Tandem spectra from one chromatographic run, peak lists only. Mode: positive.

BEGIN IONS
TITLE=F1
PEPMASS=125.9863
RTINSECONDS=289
84.9606 100
97.0339 56
102.9680 38
102.9922 41
109.0533 39
111.9941 41
115.0452 60
116.0147 73
124.0336 52
124.0505 39
END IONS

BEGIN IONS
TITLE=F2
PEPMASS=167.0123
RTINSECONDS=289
84.9598 58
84.9794 14
85.9628 27
87.9745 19
105.0341 33
108.0590 29
115.9590 28
124.0872 71
125.0898 29
125.9868 92
140.9460 22
143.9668 29
143.9984 100
145.0209 29
150.0654 33
153.9950 26
162.0065 80
END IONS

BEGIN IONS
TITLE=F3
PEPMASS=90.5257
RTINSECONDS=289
79.0174 41
87.0093 20
88.0240 100
89.0219 16
END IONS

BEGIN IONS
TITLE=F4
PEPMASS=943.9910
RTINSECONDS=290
165.0574 31
172.0991 34
172.1174 32
243.2110 38
274.0652 53
302.7561 32
320.9551 45
390.7580 41
397.8206 38
417.0908 39
440.3683 37
442.3816 35
559.2095 34
565.6124 34
751.1624 40
828.7506 32
840.0471 39
943.9910 100
END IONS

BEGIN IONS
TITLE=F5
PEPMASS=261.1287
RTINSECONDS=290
95.0581 80
101.0583 94
110.9760 60
151.0730 60
161.1346 89
163.0051 72
175.0011 46
183.1365 66
193.0334 63
209.1887 52
220.0285 68
222.0681 63
229.9586 100
232.1406 89
233.1534 45
241.0516 75
249.0092 92
259.1115 63
END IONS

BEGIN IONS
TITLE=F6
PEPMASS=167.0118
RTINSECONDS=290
84.9605 41
96.9653 26
100.9883 8
102.9680 12
124.0867 17
125.9876 100
126.0723 19
140.0010 15
142.9784 14
143.9970 13
144.1624 4
149.0418 28
149.9510 14
151.0974 19
153.9753 17
154.0197 11
162.0078 40
163.0279 19
END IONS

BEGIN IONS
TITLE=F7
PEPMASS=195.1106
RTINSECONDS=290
85.0729 14
110.0125 17
133.0899 12
135.9585 17
136.0715 100
136.9316 19
153.9753 13
154.9661 14
164.0627 18
167.1406 18
171.9557 12
173.9848 13
177.1060 17
179.0031 15
END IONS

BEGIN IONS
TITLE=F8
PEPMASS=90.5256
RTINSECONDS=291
79.0189 58
80.0353 23
85.0032 21
88.0062 28
88.0235 100
END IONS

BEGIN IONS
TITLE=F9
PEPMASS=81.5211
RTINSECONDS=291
76.4774 30
78.5129 55
79.0181 100
END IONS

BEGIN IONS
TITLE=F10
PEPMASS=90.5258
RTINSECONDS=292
79.0155 100
79.9126 30
87.0019 45
88.0225 56
88.0435 10
88.0640 11
END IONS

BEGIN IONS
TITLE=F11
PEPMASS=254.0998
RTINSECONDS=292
100.9903 35
105.0361 27
115.0423 28
139.8787 30
153.9777 31
155.1468 32
172.0969 82
186.1216 44
195.0051 27
196.0866 41
210.1156 33
221.0943 29
237.1809 27
237.2483 41
239.1548 35
248.0312 33
249.9638 38
254.0983 100
END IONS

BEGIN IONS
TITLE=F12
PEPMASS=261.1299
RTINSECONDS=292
88.9131 15
116.9760 13
163.0050 9
192.0540 12
197.0036 11
201.1384 10
203.9879 12
204.0276 10
220.0166 10
221.0057 10
221.1091 10
225.1510 12
238.9479 13
239.0432 10
239.1047 14
258.1107 10
259.1133 9
261.1304 100
END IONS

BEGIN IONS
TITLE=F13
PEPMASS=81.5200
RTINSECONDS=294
79.0184 100
79.5202 24
END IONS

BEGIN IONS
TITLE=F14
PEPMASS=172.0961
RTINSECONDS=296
76.9528 70
87.0650 29
114.0904 100
115.9611 38
126.1639 21
128.0399 50
129.0204 46
130.0546 44
131.9273 44
131.9753 28
141.0191 5
145.9680 35
148.0241 41
150.0216 44
153.0859 52
163.9736 46
172.0929 71
END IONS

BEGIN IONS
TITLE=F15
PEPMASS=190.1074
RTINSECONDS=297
87.0464 36
130.0862 100
131.9273 21
134.0113 34
139.9869 34
143.9978 41
148.0991 33
155.9577 29
159.9380 31
165.9603 31
165.9911 23
167.9782 30
172.0939 38
173.1283 39
177.0322 7
188.0197 20
190.1054 62
END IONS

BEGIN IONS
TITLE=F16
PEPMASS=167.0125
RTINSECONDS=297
84.9591 52
102.9700 29
105.0341 40
110.0417 37
124.0877 42
125.0742 30
125.9865 100
126.9907 25
133.0578 21
143.0070 3
143.9969 62
145.0159 58
147.0533 29
162.0015 26
163.0279 24
END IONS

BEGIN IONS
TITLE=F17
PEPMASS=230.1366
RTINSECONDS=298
114.0932 42
117.1115 25
118.0861 31
119.9928 31
135.1091 34
143.9930 28
172.0986 100
187.1401 25
201.0511 34
205.9719 24
209.0651 40
210.9898 21
212.1408 20
213.0597 27
214.0127 29
218.1510 31
224.1052 33
230.1386 53
END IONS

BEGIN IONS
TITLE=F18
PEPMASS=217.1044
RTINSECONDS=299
88.9487 18
97.0984 20
97.9939 15
101.0602 18
105.0279 10
133.9675 17
155.9775 17
158.0802 21
174.9564 6
174.9827 12
193.0002 10
193.9958 14
195.9585 15
204.0531 25
205.0199 17
215.0230 12
217.1050 100
END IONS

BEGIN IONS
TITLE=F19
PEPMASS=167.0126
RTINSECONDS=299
84.9598 56
105.0360 21
124.0900 35
125.9895 50
143.9981 100
144.9799 23
145.0134 24
146.0255 23
150.0678 31
151.0851 18
155.0378 23
162.0064 26
162.0646 23
END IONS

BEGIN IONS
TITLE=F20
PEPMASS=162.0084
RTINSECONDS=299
81.0004 75
84.9592 44
97.9899 44
115.0807 47
125.0964 34
127.0138 64
132.9615 48
139.9790 45
141.9579 31
142.0669 55
143.9959 100
151.0460 29
151.0705 63
END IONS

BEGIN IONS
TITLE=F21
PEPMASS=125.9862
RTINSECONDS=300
82.0127 27
84.9603 100
106.0389 20
113.0338 25
115.0427 28
124.0537 32
END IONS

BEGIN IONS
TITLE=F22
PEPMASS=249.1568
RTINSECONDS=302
102.9720 33
123.1142 40
136.0730 100
163.0305 35
186.1108 10
187.9379 58
192.1423 17
203.0378 37
204.0533 55
207.9484 31
211.0563 41
214.0040 33
226.1158 30
END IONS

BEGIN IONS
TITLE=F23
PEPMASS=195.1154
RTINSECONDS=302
84.9574 58
86.0569 41
97.9959 60
115.0445 50
133.0877 81
136.0729 100
143.0070 84
151.0632 24
154.0814 62
154.9682 61
155.1197 46
166.0910 43
171.9844 57
172.9610 49
173.0995 54
174.0635 67
176.9794 72
181.9626 69
END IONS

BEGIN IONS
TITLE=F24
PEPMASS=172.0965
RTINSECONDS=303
87.0427 44
88.0136 27
88.0454 32
98.0648 59
109.0969 52
114.0911 100
131.9318 27
132.0035 32
136.9269 52
149.9363 64
150.0142 45
160.0386 38
END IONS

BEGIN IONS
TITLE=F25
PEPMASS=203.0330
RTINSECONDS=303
84.9574 35
106.0840 62
133.9721 66
143.9997 39
148.0168 49
149.1292 33
152.9924 55
155.0206 42
160.9938 47
161.1068 44
162.0090 33
163.9354 45
166.9761 51
178.9579 57
178.9980 100
186.0158 48
187.0639 58
203.0349 49
END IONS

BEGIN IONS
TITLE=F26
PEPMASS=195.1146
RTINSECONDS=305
82.0235 33
111.0262 39
112.0698 49
125.1075 63
131.0040 51
134.9288 59
136.0723 100
137.0775 59
154.0812 43
157.0296 50
169.9980 37
170.9689 70
171.0833 52
171.9895 40
175.0405 34
177.0559 46
185.1138 70
189.0432 60
END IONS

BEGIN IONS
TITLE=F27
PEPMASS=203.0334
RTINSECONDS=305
116.9771 54
130.0840 60
143.9982 100
144.1027 62
145.0158 59
153.9554 61
160.9554 46
162.0050 48
163.0050 63
164.0143 75
177.9459 63
178.8834 58
180.0226 54
181.0250 67
186.9660 60
188.9285 47
189.1362 61
195.0661 62
END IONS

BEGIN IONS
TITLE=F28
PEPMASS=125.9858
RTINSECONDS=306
84.9585 100
97.9879 37
102.9699 35
104.0967 30
114.0231 77
115.0465 63
124.0202 55
124.0536 59
END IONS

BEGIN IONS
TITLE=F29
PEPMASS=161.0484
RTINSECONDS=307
84.9592 48
97.9644 37
98.9864 52
100.0733 73
101.9496 43
105.0320 48
111.0158 67
115.9996 42
120.0276 83
120.0755 76
120.9660 45
125.9830 46
138.0459 77
138.9842 69
139.9775 30
143.9930 100
147.0377 74
151.0925 64
END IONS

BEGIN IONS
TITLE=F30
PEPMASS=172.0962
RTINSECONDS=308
87.0446 41
98.9923 47
109.9271 36
114.0940 42
126.9781 41
132.0038 54
135.9609 41
138.0343 44
147.0388 55
150.0118 40
153.0540 29
153.1302 45
154.9637 50
159.0496 52
164.1035 5
165.0651 55
170.0564 58
172.0980 100
END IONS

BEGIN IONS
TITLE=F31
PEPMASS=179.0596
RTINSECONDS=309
77.9116 8
97.9723 58
126.0277 97
132.0095 91
133.0716 78
157.9754 80
161.0741 86
162.0040 44
163.0914 78
169.0042 100
END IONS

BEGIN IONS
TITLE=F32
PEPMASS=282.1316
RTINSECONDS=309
152.0324 55
161.1373 69
168.1007 58
179.0750 45
186.1135 100
193.1550 65
194.9996 62
196.1090 53
199.1022 86
200.0347 71
201.1159 51
214.1494 76
215.0260 63
240.9128 56
251.0306 65
254.0257 65
266.1028 58
276.1659 60
END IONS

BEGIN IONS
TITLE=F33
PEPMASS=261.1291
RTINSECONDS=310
127.8488 14
143.9930 13
146.0304 15
160.9857 15
162.0116 14
168.0260 15
175.0117 15
179.9114 15
181.9975 14
203.0376 20
211.0447 15
215.0960 14
219.0210 15
219.1417 13
237.8858 15
237.9410 13
241.0424 22
261.1305 100
END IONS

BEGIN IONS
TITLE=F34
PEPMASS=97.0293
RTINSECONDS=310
88.5087 67
97.0319 100
END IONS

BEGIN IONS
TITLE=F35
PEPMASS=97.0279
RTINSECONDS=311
76.9982 79
86.0273 100
END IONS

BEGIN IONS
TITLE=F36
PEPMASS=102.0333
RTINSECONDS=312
79.0165 100
84.9598 20
87.9018 8
88.0223 85
88.1013 4
89.0257 17
91.0025 15
91.0296 27
92.0429 8
97.0295 16
98.1199 4
100.0356 22
END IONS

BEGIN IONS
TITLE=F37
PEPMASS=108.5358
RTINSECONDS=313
86.0052 100
97.0338 88
97.9998 88
105.1359 29
END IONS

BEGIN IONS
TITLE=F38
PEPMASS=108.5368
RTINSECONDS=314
79.0210 100
86.0273 54
88.0248 64
97.0300 71
97.9860 53
END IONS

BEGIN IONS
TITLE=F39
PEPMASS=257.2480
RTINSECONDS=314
83.0477 52
87.0464 67
135.0790 58
135.1229 46
154.9364 62
163.0761 56
174.9932 65
178.8807 45
180.1861 74
192.9808 67
195.1689 52
198.0403 100
208.0142 69
211.1341 65
215.1980 60
216.0569 77
246.1280 54
251.0494 53
END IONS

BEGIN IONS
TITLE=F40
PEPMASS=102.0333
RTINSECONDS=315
79.0197 53
79.0440 5
80.0138 16
84.9610 11
88.0226 100
88.0919 7
88.1106 14
97.0276 31
100.0375 15
END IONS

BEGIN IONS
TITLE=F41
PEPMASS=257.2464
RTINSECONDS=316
95.0832 49
105.0340 37
133.0852 51
189.0022 38
195.1022 44
200.0964 56
215.0200 39
215.1221 39
216.0524 100
217.0832 42
226.9624 48
234.9631 39
236.0584 66
239.1441 75
242.9814 58
245.1090 61
251.0461 40
257.2477 40
END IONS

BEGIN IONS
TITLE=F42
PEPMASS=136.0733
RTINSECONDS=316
94.0643 14
98.9725 12
99.0140 12
109.9895 8
113.0359 8
119.1144 8
124.0512 12
125.0252 8
136.0744 100
END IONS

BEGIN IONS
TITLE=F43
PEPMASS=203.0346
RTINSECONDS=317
87.0408 40
90.9797 41
98.9883 49
101.9476 42
116.0017 32
119.9644 41
133.9744 50
142.0598 38
144.0007 43
144.1026 40
144.9919 40
162.0078 100
166.0576 34
167.0094 46
179.0057 42
185.0570 36
196.9952 43
201.1383 38
END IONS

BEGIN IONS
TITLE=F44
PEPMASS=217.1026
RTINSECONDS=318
85.9628 25
105.0341 16
132.0804 14
133.9722 18
145.0471 26
153.9728 13
160.9895 14
174.0635 18
176.0364 18
194.9763 13
195.0441 16
195.1108 13
195.9726 23
198.0488 19
205.1510 25
206.1375 22
212.8799 14
217.1058 100
END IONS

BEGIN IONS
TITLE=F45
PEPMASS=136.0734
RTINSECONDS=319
113.0402 16
114.0231 17
114.1144 7
119.0798 19
124.0494 26
133.0578 25
136.0745 100
END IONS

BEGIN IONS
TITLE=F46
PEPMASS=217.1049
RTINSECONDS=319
106.0369 22
123.0083 24
125.9875 13
128.9821 14
141.0003 14
145.9896 14
158.0853 15
172.1017 13
177.0092 23
180.0074 14
194.9636 16
197.0149 18
199.2004 16
199.9981 18
205.0457 16
212.9988 18
215.0960 16
217.1048 100
END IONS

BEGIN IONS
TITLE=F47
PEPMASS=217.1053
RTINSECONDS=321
109.0990 23
110.9048 18
116.0061 21
116.9696 24
125.9875 28
131.0837 17
133.9638 27
136.9200 17
139.0780 21
152.9531 25
158.0803 21
176.0653 31
184.0254 18
189.0625 27
190.1137 20
195.0468 22
195.9670 29
217.1051 100
END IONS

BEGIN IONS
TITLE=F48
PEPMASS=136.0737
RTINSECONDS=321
115.0466 26
124.0468 26
126.0277 13
133.0647 23
136.0732 100
END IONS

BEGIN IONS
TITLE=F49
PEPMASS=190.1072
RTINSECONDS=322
87.0446 35
99.0814 50
130.0887 30
131.0883 32
131.9273 32
143.0783 4
149.9522 31
154.9414 26
155.0998 32
157.0695 52
160.0864 35
166.9813 25
167.9512 48
167.9770 38
171.0704 32
178.0495 20
181.0439 44
190.1044 100
END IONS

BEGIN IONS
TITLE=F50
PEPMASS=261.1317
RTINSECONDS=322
101.0643 15
143.9998 17
154.9315 18
162.0030 19
173.0865 15
178.9952 13
186.1163 14
189.0571 24
203.1540 14
203.9852 20
216.1559 17
220.9644 14
221.1507 16
233.0746 15
234.0926 14
238.0300 15
239.0464 13
261.1316 100
END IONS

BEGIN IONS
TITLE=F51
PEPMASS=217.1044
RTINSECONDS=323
105.0321 51
106.0369 56
121.1039 46
123.0414 46
133.9724 56
146.9979 60
158.0842 60
160.9858 46
173.0133 49
174.0924 44
174.1107 58
175.1328 52
199.1079 43
201.1216 42
204.1187 52
204.9888 59
206.1889 51
217.1044 100
END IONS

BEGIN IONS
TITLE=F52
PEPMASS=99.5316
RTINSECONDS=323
77.9537 16
79.0193 14
82.0146 77
88.0209 63
97.0295 100
END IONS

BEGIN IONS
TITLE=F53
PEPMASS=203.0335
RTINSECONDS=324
87.0464 48
97.9939 35
120.0821 45
122.0707 46
124.0380 32
142.0765 46
144.0003 56
144.0312 63
144.1004 45
151.0071 51
160.9858 100
162.0047 66
163.0026 29
176.0891 44
179.9804 55
184.0255 79
197.0066 25
203.0322 54
END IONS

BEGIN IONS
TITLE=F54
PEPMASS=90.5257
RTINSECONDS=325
79.0034 11
79.0180 28
79.0971 2
79.9393 5
80.0157 12
88.0229 100
END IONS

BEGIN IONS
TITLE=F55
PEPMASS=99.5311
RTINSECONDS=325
82.0110 37
88.0262 52
97.0291 100
END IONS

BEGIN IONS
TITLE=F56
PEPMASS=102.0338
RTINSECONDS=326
79.0171 70
84.9597 42
88.0237 100
91.0272 18
97.0285 54
100.0296 15
END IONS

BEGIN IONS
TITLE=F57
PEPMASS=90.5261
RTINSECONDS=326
76.5139 11
79.0180 43
79.2280 4
88.0232 100
88.1910 5
88.5218 10
90.5280 23
END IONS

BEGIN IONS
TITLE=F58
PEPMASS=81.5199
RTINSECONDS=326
79.0159 100
79.5203 34
END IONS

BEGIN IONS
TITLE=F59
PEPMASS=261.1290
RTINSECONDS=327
123.0789 17
144.0028 15
160.0689 18
162.0065 21
179.0005 15
180.0234 19
189.0106 20
195.0274 17
201.9570 16
202.0051 28
210.7618 20
221.9911 16
237.0770 19
238.0392 17
238.9787 21
249.0877 22
254.9075 15
261.1272 100
END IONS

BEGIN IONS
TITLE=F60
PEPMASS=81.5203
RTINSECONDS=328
78.5129 48
79.0169 100
79.5185 59
END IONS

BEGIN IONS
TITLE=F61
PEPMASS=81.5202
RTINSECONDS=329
75.9844 23
79.0176 100
79.5167 6
END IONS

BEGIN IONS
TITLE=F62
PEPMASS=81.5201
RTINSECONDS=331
79.0170 100
79.1024 51
79.1554 53
79.5167 70
END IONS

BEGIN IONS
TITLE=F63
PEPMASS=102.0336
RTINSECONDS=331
79.0182 100
80.0228 7
84.9596 18
88.0222 71
88.0640 4
90.9190 5
97.0268 71
END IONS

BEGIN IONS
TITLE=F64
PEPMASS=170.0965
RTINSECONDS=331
93.0585 35
105.0340 20
114.0528 15
118.9691 16
163.9888 6
170.0955 100
END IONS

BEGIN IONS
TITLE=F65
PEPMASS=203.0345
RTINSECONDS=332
84.9611 27
101.0623 49
114.0953 29
116.9803 33
130.0841 32
136.9293 42
141.0522 30
143.9983 100
144.0980 43
162.0053 65
162.9949 40
173.9874 33
176.9793 54
180.0260 41
186.0701 43
186.1107 30
190.1274 39
197.0177 26
END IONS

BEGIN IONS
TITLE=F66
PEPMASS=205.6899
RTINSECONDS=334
97.1005 46
105.0381 74
114.1102 84
114.9698 100
131.0883 57
135.1206 49
145.0710 85
149.0952 65
163.9419 88
164.0780 51
166.1115 66
176.1234 72
184.0012 44
184.1883 87
185.1681 87
187.1755 81
188.0551 53
204.1157 99
END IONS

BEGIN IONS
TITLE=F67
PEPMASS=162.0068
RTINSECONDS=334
97.9939 55
109.0222 45
142.1310 37
142.9808 44
143.9969 100
145.0973 52
159.0492 51
162.0040 32
END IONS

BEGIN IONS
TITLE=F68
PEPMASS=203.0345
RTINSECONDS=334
87.0464 100
128.0760 59
130.0591 54
130.0872 94
141.0569 73
143.9931 83
144.1004 84
161.0110 46
162.0050 67
178.9968 49
179.1921 48
180.0158 92
180.9583 68
181.0465 92
182.0860 87
187.9543 87
188.1206 100
196.9535 30
END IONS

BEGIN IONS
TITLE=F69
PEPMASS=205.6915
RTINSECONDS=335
102.0581 93
105.0361 60
109.0989 77
136.0907 68
139.1179 75
146.0856 72
147.9854 90
148.0773 88
151.0925 100
153.0219 58
165.1161 47
175.1563 83
184.0820 85
184.1899 88
195.0912 48
195.8250 52
196.2064 62
201.9626 95
END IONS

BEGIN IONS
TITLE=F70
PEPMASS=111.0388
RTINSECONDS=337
87.0032 34
88.0225 69
96.0103 33
97.0265 100
99.0121 30
100.0117 38
100.0375 16
104.0177 5
109.0304 29
END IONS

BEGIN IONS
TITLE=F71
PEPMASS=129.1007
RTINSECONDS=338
87.0520 43
97.0291 48
101.0383 56
118.0018 31
118.0407 50
129.1025 100
END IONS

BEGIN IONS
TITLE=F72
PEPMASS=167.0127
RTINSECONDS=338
84.9601 79
97.9860 25
101.9436 8
108.0445 36
109.0720 32
121.1017 32
124.0601 23
124.0860 100
125.9881 75
126.0076 36
138.0529 3
139.1155 27
143.9972 66
149.8511 15
154.0566 34
162.0065 32
163.0228 29
164.9935 34
END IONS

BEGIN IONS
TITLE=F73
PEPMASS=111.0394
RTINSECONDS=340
79.0174 64
87.9596 36
88.0177 100
89.9793 18
96.0103 64
97.0319 59
98.0175 50
99.0141 83
102.0380 39
108.8914 52
END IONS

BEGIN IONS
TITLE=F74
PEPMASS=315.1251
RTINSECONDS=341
149.0574 100
153.0860 28
186.1054 27
213.0366 23
214.9153 24
214.9824 26
216.0535 23
231.1330 24
244.0303 27
245.0719 30
256.9558 36
262.0353 24
280.2281 28
295.1865 26
298.2722 39
302.0060 28
313.2444 27
315.1298 37
END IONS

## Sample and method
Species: Homo sapiens
Instrument: maXis (Bruker Daltonics maXis series)
Preparation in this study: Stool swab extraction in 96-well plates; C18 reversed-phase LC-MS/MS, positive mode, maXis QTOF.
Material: human stool
Data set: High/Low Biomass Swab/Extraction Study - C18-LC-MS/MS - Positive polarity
